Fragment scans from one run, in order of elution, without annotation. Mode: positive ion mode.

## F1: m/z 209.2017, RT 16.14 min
STRONG: m/z 139.1226, 149.0759, 152.1973, 167.0491, 191.0688, 209.2035
WEAK: m/z 123.1655, 125.0951, 135.1622, 151.1129, 153.1469, 163.1655, 181.0523

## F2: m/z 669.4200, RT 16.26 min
STRONG: m/z 611.3467
WEAK: m/z 539.3692, 571.5476, 581.2666, 609.4154, 613.4023, 651.4363

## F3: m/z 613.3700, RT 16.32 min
STRONG: m/z 445.1849, 500.2445, 501.2480, 557.3102
WEAK: m/z 444.1820, 499.2409, 556.3070

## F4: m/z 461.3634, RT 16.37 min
STRONG: m/z 85.0996, 99.0619, 141.1131, 155.0950, 289.0953, 303.0841, 307.1839, 321.1731
WEAK: m/z 83.0890, 149.0540

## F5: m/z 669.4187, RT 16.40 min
STRONG: m/z 383.3649, 429.1978, 609.3516, 611.3304, 651.3873, 660.7661
WEAK: m/z 283.2351, 311.1848, 397.2939, 403.2759, 405.8468, 541.0381, 549.1921, 558.0054

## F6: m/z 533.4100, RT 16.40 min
STRONG: m/z 111.1064, 273.2338, 274.2171, 275.2195, 291.1913, 292.2163, 293.2113, 345.2432, 346.2596, 347.2194, 514.4048, 515.4183
WEAK: m/z 167.2083, 185.1827

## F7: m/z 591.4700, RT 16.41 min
STRONG: m/z 385.3420, 387.1987, 531.2725, 532.5283, 533.4162, 573.4304, 574.4445
WEAK: m/z 369.3417, 386.2130, 397.3311, 403.2310, 507.0273, 535.2780, 547.0952

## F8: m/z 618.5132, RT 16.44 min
STRONG: m/z 531.3821

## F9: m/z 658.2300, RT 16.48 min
STRONG: m/z 237.0800, 238.0806, 239.0766
WEAK: m/z 163.0608, 311.0990, 313.0962

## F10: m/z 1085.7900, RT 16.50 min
STRONG: m/z 555.0553, 723.7102, 785.4446, 844.3096, 897.4216, 920.0613, 935.7924, 1001.1447, 1016.4702, 1025.6602, 1041.7360, 1047.3734, 1055.6759, 1067.8146

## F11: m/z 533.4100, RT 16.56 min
STRONG: m/z 111.0838, 273.1537, 274.1849, 275.1782, 291.1774, 292.1886, 293.1604, 345.2434, 346.2182, 347.2022, 514.4742, 515.3919
WEAK: m/z 125.1173, 167.1663

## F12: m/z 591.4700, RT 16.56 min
STRONG: m/z 532.3848, 533.4305, 573.2950, 574.3478
WEAK: m/z 308.9562, 530.6460, 531.3766

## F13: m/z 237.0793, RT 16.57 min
STRONG: m/z 104.1177, 179.1691, 191.1970, 208.9558, 219.2388, 220.1878
WEAK: m/z 109.1170, 123.1052, 140.0985, 152.1789, 193.1470, 195.0708, 201.2110, 218.2694

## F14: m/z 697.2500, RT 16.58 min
STRONG: m/z 309.2070, 311.2799, 401.2671, 598.4756, 599.7086, 609.4308, 612.1389, 636.8115, 637.4452, 638.5026, 639.4323, 653.2186, 679.4512, 680.4291

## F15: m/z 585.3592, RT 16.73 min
STRONG: m/z 371.2181, 427.1740, 455.2662, 525.3358, 527.1484, 567.3666, 568.4787
WEAK: m/z 339.2050, 345.1300, 411.2928, 433.3066, 453.3725, 459.2567, 497.3335

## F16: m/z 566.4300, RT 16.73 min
STRONG: m/z 102.9847, 104.9806, 120.9957, 121.9996, 122.9915, 193.0173, 195.0113
WEAK: m/z 103.9883, 194.0199

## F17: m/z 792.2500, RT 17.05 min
STRONG: m/z 431.0677, 503.1650, 504.1065, 505.0591, 742.1669, 743.1365, 757.2961
WEAK: m/z 184.0248, 371.0989, 373.0786, 429.1516, 445.1539, 447.1936, 521.2350

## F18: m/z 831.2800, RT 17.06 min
STRONG: m/z 184.0737, 652.4662, 711.5416
WEAK: m/z 151.9129, 185.0771, 199.2393, 213.0356, 233.7780, 273.0350, 300.9441, 433.0583, 459.4141, 647.4968, 771.4821

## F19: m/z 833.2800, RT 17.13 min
STRONG: m/z 184.1064, 355.1847, 356.1524, 745.5948, 746.5534, 748.0894, 772.9860, 773.6473, 775.3740, 815.4333, 816.7034
WEAK: m/z 185.1834, 729.0262, 759.5615

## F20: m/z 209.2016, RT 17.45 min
STRONG: m/z 124.1257, 139.1748, 149.0505, 153.1334, 167.1154, 182.1906, 191.1220, 192.2487
WEAK: m/z 134.9622, 151.1474, 163.1650, 173.2130, 177.2201, 181.1815

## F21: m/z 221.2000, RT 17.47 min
STRONG: m/z 161.1239, 175.2048, 203.1118, 204.1028
WEAK: m/z 113.0552, 135.1589, 149.1273, 151.1943, 162.0852, 163.1464, 179.1480

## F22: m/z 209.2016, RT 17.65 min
STRONG: m/z 139.1435, 149.0472, 151.1657, 152.1439, 153.2012, 167.0401, 191.0743, 192.2263
WEAK: m/z 124.1363, 135.1093, 165.2063, 166.1306, 173.1309, 181.0508

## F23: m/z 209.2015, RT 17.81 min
STRONG: m/z 100.0598, 124.1136, 139.0654, 149.0228, 152.1553, 167.0661, 182.2102, 191.0853
WEAK: m/z 113.1004, 151.1851, 153.1794, 163.1230, 166.1567, 181.1842

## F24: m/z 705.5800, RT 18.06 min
STRONG: m/z 184.1050, 185.0397, 186.0458, 687.6367
WEAK: m/z 686.5854

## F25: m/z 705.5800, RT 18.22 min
STRONG: m/z 184.0737, 185.0773, 186.0781

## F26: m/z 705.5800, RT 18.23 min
STRONG: m/z 184.0244, 185.0336, 687.6713
WEAK: m/z 186.0347, 686.5548

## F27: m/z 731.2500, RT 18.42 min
STRONG: m/z 184.0738, 185.0774, 237.0801, 238.0807

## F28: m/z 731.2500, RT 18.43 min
STRONG: m/z 184.0832, 185.0525, 237.0767, 681.3101, 682.2346, 712.6321
WEAK: m/z 238.0699, 680.5991

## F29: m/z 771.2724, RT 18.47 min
STRONG: m/z 162.9560, 184.0737, 549.4908, 711.4354, 712.4410
WEAK: m/z 185.0756, 227.0876, 239.0460, 308.1407, 385.7192, 402.3675, 495.7010, 496.8204, 550.4975

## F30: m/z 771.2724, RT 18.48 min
STRONG: m/z 711.4552, 712.4535

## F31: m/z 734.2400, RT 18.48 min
STRONG: m/z 184.0847, 185.0703, 684.3791, 685.2164
WEAK: m/z 237.0432, 239.0719

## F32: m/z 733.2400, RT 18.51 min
STRONG: m/z 184.0617, 683.3291, 684.2009
WEAK: m/z 185.0438, 237.0676

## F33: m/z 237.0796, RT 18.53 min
STRONG: m/z 138.1184, 177.1055, 179.1947, 191.0528, 201.2094, 218.2387, 219.2221, 220.1729
WEAK: m/z 105.1388, 113.1488, 135.1457, 172.2106

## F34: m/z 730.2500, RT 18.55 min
STRONG: m/z 184.0592, 237.0731, 681.2591
WEAK: m/z 680.6115

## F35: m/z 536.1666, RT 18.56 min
STRONG: m/z 147.0662, 149.0453, 221.0850, 281.0521, 299.0625, 326.9668, 341.0188, 344.9774, 415.0381
WEAK: m/z 167.0558, 223.0645, 359.0299

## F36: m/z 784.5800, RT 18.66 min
STRONG: m/z 184.0549, 185.0466, 186.0302
WEAK: m/z 784.5810

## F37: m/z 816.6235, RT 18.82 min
STRONG: m/z 502.3631, 631.6448, 675.5897, 757.5702, 758.6492, 780.5781, 781.7789, 799.7631
WEAK: m/z 478.3115, 688.2311, 773.4413, 796.7589, 797.6769, 798.8434

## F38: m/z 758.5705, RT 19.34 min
STRONG: m/z 184.0392

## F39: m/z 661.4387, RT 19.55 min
STRONG: m/z 493.2516, 549.3144, 605.3772, 661.4391

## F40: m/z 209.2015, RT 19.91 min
STRONG: m/z 139.1671, 149.0359, 167.0685, 182.1887, 191.2029, 209.2003
WEAK: m/z 123.9630, 135.1701, 151.1166, 163.1989, 168.0365, 206.2269

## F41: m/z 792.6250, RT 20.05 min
STRONG: m/z 104.1071, 184.0738, 262.2533, 478.3306
WEAK: m/z 651.5359, 774.5834

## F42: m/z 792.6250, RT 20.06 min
STRONG: m/z 183.9721, 262.2695, 478.3826, 612.6205, 630.6358, 651.6226, 664.1073, 733.5374, 734.5721, 774.6242
WEAK: m/z 756.7105, 775.5735

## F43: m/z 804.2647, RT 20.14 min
STRONG: m/z 237.0389, 754.4990, 755.1954

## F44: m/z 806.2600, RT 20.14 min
STRONG: m/z 237.0802, 238.0805, 239.0766
WEAK: m/z 311.0990

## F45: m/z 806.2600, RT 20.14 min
STRONG: m/z 237.0818, 756.6901, 757.3136

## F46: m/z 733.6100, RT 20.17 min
STRONG: m/z 184.0839, 185.0892, 715.6860
WEAK: m/z 186.0752, 714.7414

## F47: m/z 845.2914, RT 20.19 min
STRONG: m/z 478.3528, 479.3635, 504.3343, 505.4826, 506.3973, 562.2607, 588.3574, 760.5938, 774.6906, 782.6497, 784.6396, 785.6878, 786.5989, 812.8133

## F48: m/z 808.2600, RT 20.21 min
STRONG: m/z 237.0801, 238.0805, 239.0765, 240.0780
WEAK: m/z 146.9821, 184.0743, 241.0742, 264.2690, 265.2730, 313.0965

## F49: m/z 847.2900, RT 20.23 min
STRONG: m/z 478.3601, 479.5170, 504.4468, 506.5330, 549.3447, 762.5574, 775.6873, 776.9868, 786.8387, 787.5979, 817.7611, 828.8896, 829.6111, 835.8594

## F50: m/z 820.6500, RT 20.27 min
STRONG: m/z 184.0113, 761.5323, 762.6254, 782.6162, 783.5964
WEAK: m/z 803.4315

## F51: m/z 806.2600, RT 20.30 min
STRONG: m/z 237.0801, 238.0807, 239.0764
WEAK: m/z 184.0734, 264.2686, 311.0992

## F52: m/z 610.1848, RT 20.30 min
STRONG: m/z 149.0453, 221.0849, 266.9997, 281.0520, 285.0105, 299.0624, 355.0708, 400.9855
WEAK: m/z 147.0660, 239.0958, 344.9777, 415.0380, 418.9961

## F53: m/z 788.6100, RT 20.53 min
STRONG: m/z 184.0094, 185.0052
WEAK: m/z 186.0335

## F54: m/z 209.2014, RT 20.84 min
STRONG: m/z 139.1524, 149.1147, 152.1288, 153.1962, 166.9411, 182.2178, 191.1076, 192.1759, 209.1984
WEAK: m/z 124.1463, 151.1896, 163.1286

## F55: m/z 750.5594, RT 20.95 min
STRONG: m/z 184.0739, 185.0775
WEAK: m/z 186.0787

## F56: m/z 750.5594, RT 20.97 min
STRONG: m/z 184.0170, 185.0896, 625.5590, 626.5236, 663.4141
WEAK: m/z 186.0385, 364.3198, 732.6844

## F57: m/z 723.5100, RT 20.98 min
STRONG: m/z 599.5100, 663.4642, 664.4982, 705.5651, 706.5621
WEAK: m/z 608.4977, 665.4186, 704.7538

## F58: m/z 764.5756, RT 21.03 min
STRONG: m/z 102.1278, 184.0735

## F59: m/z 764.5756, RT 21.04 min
STRONG: m/z 663.5654, 746.4895, 764.5666
WEAK: m/z 184.1514, 262.3069, 378.3049, 387.2217, 404.3012, 583.6454, 584.6666, 601.3892, 704.5237, 726.4041, 747.5383

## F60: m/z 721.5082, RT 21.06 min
STRONG: m/z 156.8943, 184.1218, 185.1230, 186.1142, 281.1781, 323.2726, 353.2569, 381.3082, 461.3500, 469.2145, 537.6022, 627.3608, 663.3461, 703.8051

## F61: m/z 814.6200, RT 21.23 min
STRONG: m/z 184.0466, 185.0553, 771.5646
WEAK: m/z 186.0495, 755.5817

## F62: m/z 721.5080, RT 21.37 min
STRONG: m/z 184.0459
WEAK: m/z 185.0725

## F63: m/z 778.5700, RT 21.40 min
STRONG: m/z 385.2983, 386.3120, 387.3419, 389.3232, 390.3186, 392.3383, 393.3399, 394.3022, 760.6857
WEAK: m/z 637.6716

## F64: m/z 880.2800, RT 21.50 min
STRONG: m/z 237.0802, 238.0808, 239.0768
WEAK: m/z 163.0610, 311.0989

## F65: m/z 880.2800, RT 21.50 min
STRONG: m/z 237.0588, 830.5757, 831.2512
WEAK: m/z 829.6961

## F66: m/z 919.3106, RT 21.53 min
STRONG: m/z 694.5553, 733.6000, 768.7073, 769.7144, 818.7143, 833.6703, 834.6431, 844.5047, 855.7063, 858.6380, 859.4708, 860.4183, 861.3633, 884.7872

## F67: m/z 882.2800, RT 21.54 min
STRONG: m/z 237.0801, 238.0807, 239.0766, 240.0778
WEAK: m/z 163.0611, 241.0725, 311.0986, 313.0970

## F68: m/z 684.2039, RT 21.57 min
STRONG: m/z 149.0455, 221.0853, 225.0440, 239.0961, 281.0524, 285.0110, 299.0630, 341.0192, 355.0713, 359.0301, 400.9863, 429.0904
WEAK: m/z 147.0663, 267.0001

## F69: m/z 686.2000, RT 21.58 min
STRONG: m/z 149.0453, 221.0850, 225.0436, 341.0188, 342.0193, 343.0167, 355.0710, 356.0716, 357.0691, 359.0297, 360.0301, 361.0273, 429.0897, 431.0880

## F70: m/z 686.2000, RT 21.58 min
STRONG: m/z 355.0874, 357.1019, 429.0815, 430.1329, 431.0789
WEAK: m/z 341.0349, 342.0571, 342.9963, 356.0971

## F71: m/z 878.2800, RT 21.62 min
STRONG: m/z 237.0577, 828.5930, 829.2471

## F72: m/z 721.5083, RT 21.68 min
STRONG: m/z 184.0737, 185.0781
WEAK: m/z 108.9109, 126.0090, 146.1750, 396.8416, 435.6943, 594.8690, 675.4975

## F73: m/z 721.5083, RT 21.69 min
STRONG: m/z 184.0533, 575.6890, 591.5023, 597.6684, 632.1490, 645.4818, 660.7773, 661.5681, 662.6818, 663.4848, 677.6943, 702.6381, 703.7079, 704.6093

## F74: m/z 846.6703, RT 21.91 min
STRONG: m/z 283.1514, 504.3440, 661.7248, 704.0652, 786.8377, 787.7043, 788.6947, 810.7133, 811.7921, 817.2686, 828.7154, 829.6691
WEAK: m/z 506.4481, 705.6902

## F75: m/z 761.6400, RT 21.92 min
STRONG: m/z 184.0603, 185.0297, 742.6540
WEAK: m/z 743.6570

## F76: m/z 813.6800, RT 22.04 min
STRONG: m/z 184.0743, 185.0396, 795.7578
WEAK: m/z 186.0428, 754.6339

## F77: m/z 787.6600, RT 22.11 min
STRONG: m/z 184.0094, 185.0489, 769.6478
WEAK: m/z 186.0479

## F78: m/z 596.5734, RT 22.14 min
STRONG: m/z 467.4688, 511.3029, 523.3179, 536.4854, 577.6368, 578.7319, 579.6959
WEAK: m/z 355.3417, 411.1868, 502.5312, 538.4404, 561.5194, 587.6894, 588.3781

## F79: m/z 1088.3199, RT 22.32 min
STRONG: m/z 355.1722, 379.9570, 739.8512, 767.7231, 827.6944, 938.7686, 939.9074, 943.6840, 1000.1339, 1003.7256, 1028.5887, 1029.7319, 1039.2761, 1055.9572

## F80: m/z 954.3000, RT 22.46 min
STRONG: m/z 237.0801, 238.0808, 239.0766
WEAK: m/z 163.0610, 223.0645, 311.0991

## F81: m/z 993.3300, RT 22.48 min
STRONG: m/z 791.7918, 796.7651, 822.9545, 834.2719, 907.8424, 908.9121, 932.9691, 933.7944, 934.9138, 935.7609, 975.0923, 975.8494, 976.7727, 985.2468

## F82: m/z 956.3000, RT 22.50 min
STRONG: m/z 906.3838, 907.2866
WEAK: m/z 237.0405

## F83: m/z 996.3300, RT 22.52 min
STRONG: m/z 742.6569, 743.5492, 795.8407, 804.6827, 846.6324, 895.1318, 911.4899, 932.6334, 935.5942, 936.6472, 937.7639, 977.8392, 978.7188, 979.6224

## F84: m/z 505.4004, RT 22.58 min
STRONG: m/z 445.0960, 447.1955, 487.3545, 488.3093, 496.7960, 497.4637, 505.4047
WEAK: m/z 251.9461, 253.0838, 281.2822, 417.3272, 443.3799, 446.1562, 475.3107

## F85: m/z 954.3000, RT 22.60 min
STRONG: m/z 237.0801, 238.0806, 239.0765
WEAK: m/z 223.0641, 311.0991

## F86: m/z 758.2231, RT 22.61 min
STRONG: m/z 147.0663, 149.0454, 221.0852, 225.0437, 281.0522, 285.0108, 299.0627, 326.9670, 341.0190, 344.9775, 355.0712, 359.0300, 415.0383, 429.0902

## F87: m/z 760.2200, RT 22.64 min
STRONG: m/z 149.0454, 184.0739, 221.0850, 281.0523, 282.0527, 283.0493, 299.0625, 341.0189, 342.0193, 343.0167, 355.0714, 359.0300, 415.0385, 417.0369

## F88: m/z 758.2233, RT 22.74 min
STRONG: m/z 147.0660, 149.0452, 221.0849, 225.0434, 239.0954, 281.0519, 285.0111, 299.0624, 341.0187, 344.9776, 355.0707, 359.0296, 415.0378, 429.0899

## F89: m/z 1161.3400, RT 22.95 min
STRONG: m/z 281.2030, 354.9934, 430.1500, 812.1283, 812.7790, 813.7501, 1066.0186, 1086.6433, 1098.7692, 1101.4370, 1112.1707, 1126.2651, 1142.9022, 1143.8964

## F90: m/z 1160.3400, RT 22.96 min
STRONG: m/z 429.1103, 812.7125, 835.7599, 855.5342, 875.4758, 876.6787, 1027.8427, 1075.2806, 1100.1572, 1100.8254, 1102.6055, 1111.2134, 1142.0363, 1142.7164

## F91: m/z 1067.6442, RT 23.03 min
STRONG: m/z 787.3330, 843.3956, 899.4569, 955.5196, 1011.5834

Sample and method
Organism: Homo sapiens
Acquired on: LTQ Velos ETD
Clinical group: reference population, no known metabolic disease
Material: cerebrospinal fluid
Method: LC-MS/MS lipidomics, positive mode
Dataset: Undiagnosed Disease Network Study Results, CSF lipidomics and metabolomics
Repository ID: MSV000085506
